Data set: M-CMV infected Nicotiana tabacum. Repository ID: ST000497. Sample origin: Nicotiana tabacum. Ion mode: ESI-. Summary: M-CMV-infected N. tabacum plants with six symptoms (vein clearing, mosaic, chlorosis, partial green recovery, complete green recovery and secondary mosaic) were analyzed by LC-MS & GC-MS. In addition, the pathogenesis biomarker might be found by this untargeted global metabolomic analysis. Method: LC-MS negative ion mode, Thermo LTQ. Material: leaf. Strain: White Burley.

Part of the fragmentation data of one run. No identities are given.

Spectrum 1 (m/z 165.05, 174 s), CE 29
73.89=210, 74.70=186, 86.85=140, 92.10=77, 92.91=104, 100.71=126, 101.74=163, 102.88=109, 119.85=83, 120.72=264, 132.89=247, 135.97=162, 136.92=768, 146.78=1000, 147.90=103, 148.87=401, 149.82=89, 164.81=220

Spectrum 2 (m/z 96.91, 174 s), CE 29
52.77=25, 96.73=1000

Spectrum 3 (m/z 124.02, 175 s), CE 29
61.71=1000, 79.62=778, 104.87=61, 123.80=283

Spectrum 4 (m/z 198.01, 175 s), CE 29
180.82=1000

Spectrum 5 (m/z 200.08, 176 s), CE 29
181.92=270, 182.86=1000, 183.94=63

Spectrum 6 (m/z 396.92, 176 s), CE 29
197.91=1000

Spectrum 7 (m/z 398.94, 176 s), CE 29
197.84=1000, 198.91=435, 199.94=564

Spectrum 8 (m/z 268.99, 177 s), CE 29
100.79=86, 112.95=56, 158.90=55, 160.90=1000

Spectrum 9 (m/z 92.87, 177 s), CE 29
62.01=1, 92.73=1000

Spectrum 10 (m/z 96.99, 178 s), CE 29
52.86=24, 96.70=1000

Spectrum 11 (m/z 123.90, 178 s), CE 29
61.76=1000, 79.16=249, 79.81=625, 104.92=65, 123.80=248

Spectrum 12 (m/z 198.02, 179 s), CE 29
180.76=1000, 181.95=103

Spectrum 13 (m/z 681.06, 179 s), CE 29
357.22=89, 519.14=1000

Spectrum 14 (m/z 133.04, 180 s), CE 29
100.85=7, 114.80=17, 132.87=1000

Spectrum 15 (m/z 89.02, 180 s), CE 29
87.88=250, 88.82=1000

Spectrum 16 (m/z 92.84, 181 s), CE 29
59.92=1, 72.95=4, 73.97=3, 92.80=1000

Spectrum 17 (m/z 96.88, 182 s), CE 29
52.74=24, 96.64=1000

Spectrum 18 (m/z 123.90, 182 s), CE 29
61.71=1000, 79.52=807, 104.75=47, 123.94=208

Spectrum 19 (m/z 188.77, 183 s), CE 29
144.65=1000

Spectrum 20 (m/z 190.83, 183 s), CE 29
146.07=157, 146.82=1000

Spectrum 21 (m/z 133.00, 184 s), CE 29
114.90=13, 132.87=1000

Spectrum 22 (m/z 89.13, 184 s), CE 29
74.93=1000

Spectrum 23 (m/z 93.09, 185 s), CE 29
61.89=1, 92.74=1000

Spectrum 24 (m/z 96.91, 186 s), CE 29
52.72=23, 96.72=1000

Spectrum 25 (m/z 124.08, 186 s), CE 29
61.74=1000, 79.60=938, 104.81=42, 123.77=212

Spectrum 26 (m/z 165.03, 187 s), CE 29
59.56=80, 73.77=117, 74.75=196, 86.90=81, 92.88=146, 99.84=93, 100.87=182, 101.81=211, 120.84=259, 132.08=87, 132.93=268, 133.82=98, 136.65=1000, 146.92=979, 147.85=77, 148.90=509, 150.02=86, 164.90=229

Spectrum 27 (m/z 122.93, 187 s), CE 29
58.81=19, 59.88=29, 77.86=51, 103.88=25, 104.90=16, 122.89=1000

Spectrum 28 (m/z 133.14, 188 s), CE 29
88.87=6, 114.86=17, 132.85=1000

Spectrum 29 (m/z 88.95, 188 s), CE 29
70.93=1, 88.74=1000

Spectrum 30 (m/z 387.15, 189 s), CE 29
142.92=122, 158.82=88, 160.85=1000, 178.85=541, 206.99=479, 224.94=423, 369.12=40

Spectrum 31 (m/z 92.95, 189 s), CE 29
71.95=1, 92.74=1000

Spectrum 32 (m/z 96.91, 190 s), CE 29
52.71=25, 66.89=1, 96.64=1000

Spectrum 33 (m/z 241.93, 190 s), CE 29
224.80=1000

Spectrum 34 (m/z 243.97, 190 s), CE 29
226.15=170, 226.86=1000, 227.93=75

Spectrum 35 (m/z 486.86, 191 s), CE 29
225.08=46, 241.97=1000, 243.05=132, 243.95=858

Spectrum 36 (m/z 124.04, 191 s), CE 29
61.77=1000, 79.51=773, 104.75=62, 123.92=261

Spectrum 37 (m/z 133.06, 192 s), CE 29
88.89=5, 114.88=13, 132.91=1000

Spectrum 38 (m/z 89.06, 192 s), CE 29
87.80=230, 88.76=1000

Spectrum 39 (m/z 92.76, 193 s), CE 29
91.88=90, 92.91=1000

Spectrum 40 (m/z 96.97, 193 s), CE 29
52.80=27, 96.77=1000

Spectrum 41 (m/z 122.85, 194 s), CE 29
58.78=22, 59.76=54, 61.89=6, 77.62=53, 79.84=20, 90.69=25, 92.97=2, 93.87=16, 95.06=9, 103.69=18, 104.97=18, 122.81=1000

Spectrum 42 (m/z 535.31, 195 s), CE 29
503.23=1000, 504.28=226, 517.34=54

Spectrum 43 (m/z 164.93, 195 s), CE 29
73.83=216, 74.85=131, 86.80=85, 92.83=116, 100.90=129, 101.80=169, 102.75=92, 118.93=72, 120.99=198, 131.82=89, 132.87=203, 135.68=275, 136.85=812, 146.27=132, 146.97=1000, 148.02=134, 148.81=446, 164.96=344

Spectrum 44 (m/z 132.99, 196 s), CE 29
114.82=12, 132.98=1000

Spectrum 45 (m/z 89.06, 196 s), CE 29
74.88=3, 75.96=1, 88.77=1000

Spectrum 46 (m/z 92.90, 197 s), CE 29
60.03=3, 60.96=1, 72.00=1, 72.90=2, 92.76=1000

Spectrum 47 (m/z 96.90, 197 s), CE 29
52.73=26, 78.91=2, 96.74=1000

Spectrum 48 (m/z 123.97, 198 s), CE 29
61.79=1000, 78.84=99, 79.71=773, 104.91=57, 123.80=252

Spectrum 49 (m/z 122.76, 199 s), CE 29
59.79=59, 77.91=33, 90.76=15, 93.80=20, 101.96=15, 103.84=42, 104.73=32, 122.96=1000

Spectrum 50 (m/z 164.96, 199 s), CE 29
73.79=198, 74.87=137, 86.84=87, 92.87=120, 101.01=146, 101.82=193, 102.91=108, 118.90=83, 120.97=256, 131.85=76, 132.81=313, 135.83=262, 136.86=728, 146.94=1000, 147.94=108, 148.91=447, 149.87=76, 164.99=333

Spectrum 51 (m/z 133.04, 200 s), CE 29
114.88=26, 132.84=1000

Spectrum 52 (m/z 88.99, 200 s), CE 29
87.70=236, 88.71=1000

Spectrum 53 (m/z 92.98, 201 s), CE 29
61.94=1, 92.76=1000

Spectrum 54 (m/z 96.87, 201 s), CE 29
52.77=28, 96.80=1000

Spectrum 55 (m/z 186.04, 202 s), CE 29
90.90=200, 91.89=151, 92.89=303, 115.82=126, 116.95=186, 121.85=120, 122.92=111, 123.88=283, 124.83=520, 140.27=100, 141.02=286, 145.90=187, 146.94=476, 147.81=394, 165.79=342, 166.88=1000, 168.01=520, 170.91=108

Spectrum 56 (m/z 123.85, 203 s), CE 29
61.78=1000, 79.12=189, 79.82=558, 104.81=48, 123.91=302

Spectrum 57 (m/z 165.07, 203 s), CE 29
59.83=107, 73.80=234, 74.86=190, 75.73=91, 86.82=79, 92.68=165, 100.87=172, 101.86=141, 102.85=116, 120.95=305, 132.87=258, 135.93=236, 136.88=723, 146.98=1000, 147.88=147, 148.88=559, 149.95=90, 164.92=409

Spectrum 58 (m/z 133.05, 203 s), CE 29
88.86=6, 100.92=7, 114.87=18, 132.91=1000

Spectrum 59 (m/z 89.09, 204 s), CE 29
87.75=176, 88.68=1000

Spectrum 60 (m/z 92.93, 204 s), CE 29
60.90=2, 92.80=1000

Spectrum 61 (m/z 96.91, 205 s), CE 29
52.70=25, 96.77=1000

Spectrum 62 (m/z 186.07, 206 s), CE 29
90.81=184, 91.86=197, 92.92=186, 115.96=125, 121.70=161, 122.92=118, 123.94=368, 124.80=568, 140.87=347, 141.92=138, 145.94=136, 146.83=500, 147.90=385, 149.05=113, 165.81=264, 166.81=1000, 167.93=445, 168.88=183

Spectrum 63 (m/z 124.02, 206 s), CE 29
61.72=1000, 79.09=120, 79.74=668, 104.89=68, 123.82=336

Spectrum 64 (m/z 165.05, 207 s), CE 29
73.78=244, 74.75=156, 86.88=95, 92.35=111, 93.00=108, 100.70=189, 101.80=198, 119.46=185, 120.77=272, 132.05=79, 132.95=245, 134.02=87, 135.95=241, 136.81=551, 147.01=1000, 147.98=121, 148.94=440, 164.95=343

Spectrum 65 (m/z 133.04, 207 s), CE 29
88.87=9, 100.89=7, 114.90=10, 132.98=1000

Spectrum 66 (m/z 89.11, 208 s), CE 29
87.87=191, 88.84=1000

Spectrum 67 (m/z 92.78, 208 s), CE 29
73.91=1, 92.69=1000

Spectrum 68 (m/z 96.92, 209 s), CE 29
52.71=26, 96.65=1000

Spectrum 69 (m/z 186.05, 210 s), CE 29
90.72=184, 91.63=224, 92.83=236, 115.91=205, 122.86=219, 123.87=426, 124.99=574, 139.89=151, 140.91=407, 141.96=141, 146.02=122, 147.01=393, 147.98=394, 148.92=171, 165.78=475, 167.00=1000, 167.95=558, 168.80=147

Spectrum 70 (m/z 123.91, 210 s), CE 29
61.67=1000, 79.67=915, 104.97=67, 123.84=308

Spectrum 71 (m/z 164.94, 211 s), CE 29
73.73=188, 74.84=272, 86.88=134, 92.82=173, 100.86=140, 101.82=161, 117.93=107, 120.07=85, 120.92=321, 132.79=288, 135.75=230, 136.89=861, 146.19=117, 146.84=1000, 147.97=142, 148.89=529, 149.89=98, 164.99=318

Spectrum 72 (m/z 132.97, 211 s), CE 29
87.87=5, 114.88=14, 132.95=1000

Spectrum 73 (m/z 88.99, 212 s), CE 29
87.90=245, 88.75=1000

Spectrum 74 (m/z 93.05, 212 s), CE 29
72.94=4, 92.81=1000
